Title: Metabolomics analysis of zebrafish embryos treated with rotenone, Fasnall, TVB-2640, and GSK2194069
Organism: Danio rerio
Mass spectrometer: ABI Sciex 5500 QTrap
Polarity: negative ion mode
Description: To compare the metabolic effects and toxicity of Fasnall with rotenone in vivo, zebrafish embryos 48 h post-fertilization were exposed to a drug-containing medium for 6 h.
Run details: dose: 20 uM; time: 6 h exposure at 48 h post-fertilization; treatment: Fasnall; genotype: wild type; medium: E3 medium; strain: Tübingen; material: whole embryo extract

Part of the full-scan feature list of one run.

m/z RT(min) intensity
79.957 6.36 8.3e5
87.009 6.39 4.0e3
88.040 6.49 3.9e5
115.004 6.52 1.1e5
120.012 6.58 3.3e4
73.033 6.62 3.2e4
99.009 6.65 4.7e3
71.014 6.75 4.6e3
120.012 6.98 2.6e4
115.004 7.02 1.9e4
120.012 7.05 1.5e4
74.007 7.08 2.9e3
78.960 7.12 5.4e2
87.009 7.15 1.6e3
115.004 7.19 8.8e5
71.014 7.19 2.2e5
115.004 7.26 9.0e5
71.014 7.26 3.0e5
99.009 7.33 9.1e2
408.011 7.53 2.3e2
71.014 8.42 4.2e3
111.009 8.54 2.9e6
173.009 8.54 2.4e5
87.009 8.54 1.7e3
87.009 9.07 1.7e3
